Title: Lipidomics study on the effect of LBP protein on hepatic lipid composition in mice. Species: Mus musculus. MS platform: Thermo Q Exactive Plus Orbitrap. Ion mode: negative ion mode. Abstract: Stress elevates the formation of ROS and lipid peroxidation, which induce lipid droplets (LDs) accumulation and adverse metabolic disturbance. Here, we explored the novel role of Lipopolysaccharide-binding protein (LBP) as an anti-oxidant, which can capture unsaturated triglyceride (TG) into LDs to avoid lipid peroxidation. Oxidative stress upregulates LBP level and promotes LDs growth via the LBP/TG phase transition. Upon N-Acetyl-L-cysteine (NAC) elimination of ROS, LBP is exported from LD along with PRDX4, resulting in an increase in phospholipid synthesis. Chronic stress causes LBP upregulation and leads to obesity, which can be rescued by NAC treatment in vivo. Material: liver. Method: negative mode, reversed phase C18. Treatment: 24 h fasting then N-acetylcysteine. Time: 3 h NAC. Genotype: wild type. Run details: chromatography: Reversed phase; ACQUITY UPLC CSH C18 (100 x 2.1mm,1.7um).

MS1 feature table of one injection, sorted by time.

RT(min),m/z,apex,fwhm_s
2.68,565.3836,6.6e4,10
2.70,472.3643,7.3e5,12
2.70,698.3198,3.5e5,12
2.70,642.3625,3.5e5,12
2.70,339.2328,3.1e5,10
2.70,766.3081,2.1e5,12
2.70,571.3429,8.3e4,10
2.70,428.3740,6.5e4,12
2.70,378.3016,6.1e4,8
2.70,327.2732,5.4e4,5
2.72,653.3465,4.5e5,7
2.72,1159.7139,3.9e5,11
2.72,704.3747,3.2e5,6
2.72,682.3407,1.9e5,11
2.72,1227.6999,1.7e5,7
2.72,624.3700,1.3e5,5
2.72,716.2935,1.0e5,8
2.72,449.3120,1.0e5,7
2.72,834.2957,1.0e5,10
2.72,227.1285,1.0e5,65
2.72,419.2568,7.7e4,12
2.72,223.1336,7.4e4,38
2.72,485.3270,6.6e4,8
2.75,277.1226,9.0e5,10
2.75,309.2798,2.4e5,12
2.75,1615.0894,2.1e5,8
2.75,568.1253,1.4e5,10
2.75,249.9775,1.1e5,37
2.75,840.3117,9.3e4,11
2.75,309.2070,8.5e4,34
2.75,463.2078,8.1e4,11
2.75,755.2966,8.0e4,11
2.75,714.2905,7.0e4,8
2.75,201.0764,6.0e4,23
2.77,704.3372,5.4e5,14
2.77,867.5935,4.4e5,7
2.77,456.1612,4.2e5,10
2.77,475.1631,4.2e5,6
2.77,757.3984,3.5e5,6
2.77,498.3802,3.4e5,15
2.77,558.3329,3.1e5,11
2.77,326.2699,2.3e5,14
2.77,652.3243,1.3e5,11
2.77,713.2866,7.6e4,7
2.77,1295.6860,6.3e4,8
2.79,612.3544,6.4e5,12
2.79,323.2591,3.0e5,11
2.79,426.3017,1.8e5,7
2.79,457.1908,1.6e5,7
2.79,568.2788,1.4e5,10
2.82,699.3361,3.5e5,14
2.82,419.3013,3.4e5,10
2.84,575.3299,5.6e5,12
2.84,425.1640,5.3e5,15
2.84,352.2857,4.5e5,10
2.84,1020.6708,4.4e5,7
2.84,602.3491,2.2e5,12
2.84,283.2430,2.0e5,8
2.84,577.3273,1.8e5,15
2.84,446.1325,1.5e5,8
2.84,877.6173,1.2e5,5
2.84,502.1135,1.0e5,5
2.84,232.9314,8.7e4,14
2.84,377.2733,6.8e4,12
2.86,283.2641,7.7e5,25
2.86,609.4923,4.0e5,10
2.86,1071.6632,3.3e5,8
2.86,462.1274,2.6e5,11
2.86,1139.6476,1.3e5,7
2.86,752.3953,1.3e5,8
2.86,285.2436,1.3e5,14
2.86,424.2975,9.7e4,8
2.88,443.1534,3.7e5,15
2.88,386.2736,2.9e5,15
2.88,505.1141,2.2e5,8
2.88,564.2717,2.0e5,14
2.88,579.2276,1.9e5,9
2.88,608.4949,1.6e5,12
2.88,504.1150,1.2e5,7
2.91,983.6093,8.3e5,11
2.91,580.2352,7.9e5,9
2.91,756.4282,2.5e5,8
2.91,538.2682,1.5e5,14
2.91,547.3424,1.5e5,18
2.91,563.2341,1.4e5,7
2.91,1464.9231,1.4e5,5
2.91,503.1129,1.1e5,11
2.91,426.2909,1.1e5,23
2.93,621.2387,2.6e5,9
2.93,474.1929,1.7e5,11
2.93,1442.9407,1.6e5,5
2.93,445.1891,9.8e4,12
2.93,975.6436,8.4e4,7
2.95,565.2884,3.6e5,11
2.95,1051.5974,2.7e5,12
2.95,327.1267,2.4e5,11
2.95,628.2410,1.0e5,14
2.97,610.2685,5.7e5,18
2.97,427.2868,4.9e5,22
2.97,481.2806,2.0e5,8
